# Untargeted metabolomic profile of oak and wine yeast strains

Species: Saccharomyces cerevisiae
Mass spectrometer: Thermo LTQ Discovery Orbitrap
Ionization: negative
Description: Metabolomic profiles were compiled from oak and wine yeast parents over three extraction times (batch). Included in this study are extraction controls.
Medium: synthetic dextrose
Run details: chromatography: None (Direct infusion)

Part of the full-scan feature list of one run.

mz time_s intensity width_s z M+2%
656.427 3 5.5e5 4 - -
72.942 3 5.4e4 6 - -
656.356 4 3.7e5 4 - -
655.968 4 1.3e5 2 - -
96.960 4 1.5e6 2 - -
164.067 4 8.5e4 4 - -
72.974 4 2.1e4 3 - -
173.105 5 6.2e4 2 - -
217.012 5 2.7e4 3 - -
656.449 5 3.8e5 2 - -
656.634 5 2.3e5 3 - -
164.094 5 9.6e4 3 - -
259.022 5 8.7e4 7 - -
299.005 5 4.6e4 3 - -
298.993 5 2.0e4 3 - -
656.143 6 2.0e5 3 - -
656.252 6 1.9e5 9 - -
338.989 6 9.9e4 3 - -
369.039 6 7.9e4 3 - -
216.897 6 3.2e4 2 - -
96.970 6 4.6e5 3 - -
655.887 6 2.4e5 2 - -
326.563 6 2.0e5 3 - -
314.864 6 1.2e5 3 - -
164.009 6 9.3e4 4 - -
163.922 6 5.9e4 4 - -
81.953 6 4.7e4 8 - -
132.030 6 4.4e4 3 - -
404.044 6 4.3e4 10 - -
178.963 6 3.5e4 10 - -
164.044 7 1.2e5 7 - -
311.168 7 7.2e4 9 - -
325.184 7 5.7e4 10 - -
314.878 7 5.7e4 2 - -
326.538 7 4.0e4 5 - -
272.088 7 2.9e4 3 - -
79.958 7 1.3e6 3 - -
656.662 7 2.6e5 3 - -
656.721 7 1.8e5 5 - -
96.963 7 9.2e4 2 - -
265.148 7 7.8e4 7 - -
72.965 7 4.8e4 3 - -
450.797 7 4.3e4 5 - -
127.051 7 3.8e4 7 - -
271.228 8 1.2e5 9 - -
199.170 8 1.0e5 10 - -
102.056 8 9.2e4 10 - -
164.080 8 6.0e4 7 - -
332.847 8 5.4e4 6 - -
292.895 8 5.3e4 4 - -
216.909 8 4.5e5 9 - -
330.851 8 3.8e5 6 - -
655.959 8 2.0e5 3 - -
299.259 8 8.7e4 7 - -
72.899 8 5.4e4 5 - -
215.033 8 3.5e4 3 - -
656.091 9 3.9e5 6 - -
164.027 9 1.1e5 2 - -
370.803 9 1.1e5 7 - -
656.608 9 7.2e4 4 - -
655.288 9 6.5e4 5 - -
163.961 9 6.2e4 3 - -
428.818 9 5.8e4 5 - -
163.977 9 4.9e4 9 - -
195.927 9 3.8e4 6 - -
227.202 9 1.2e6 8 1 -
164.067 9 9.9e4 8 - -
97.960 9 8.2e4 10 - -
164.005 9 7.3e4 4 - -
488.755 9 5.2e4 8 - -
116.072 9 4.9e4 8 - -
88.041 9 3.5e4 9 - -
282.252 9 3.5e4 4 - -
96.960 10 1.3e7 3 - -
656.023 10 3.2e5 2 - -
326.585 10 1.8e5 3 - -
656.330 10 1.7e5 3 - -
163.949 10 1.1e5 5 - -
253.217 10 1.0e5 6 - -
87.009 10 1.0e5 15 - -
163.981 10 9.0e4 3 - -
194.928 10 3.0e6 7 - -
98.956 10 5.6e5 9 - -
89.025 10 5.4e5 13 - -
196.923 10 2.2e5 7 - -
91.040 10 2.1e5 9 - -
119.035 10 1.8e5 8 - -
352.833 10 1.6e5 8 - -
171.139 10 1.5e5 7 - -
504.728 10 1.2e5 7 - -
98.965 10 1.0e5 8 - -
466.773 10 9.8e4 5 - -
234.883 10 9.5e4 9 - -
163.985 10 8.4e4 5 - -
72.866 10 7.8e4 3 - -
130.088 10 6.3e4 5 - -
196.932 10 5.2e4 5 - -
163.886 10 4.5e4 4 - -
72.849 10 3.4e4 4 - -
677.495 10 3.3e4 5 - -
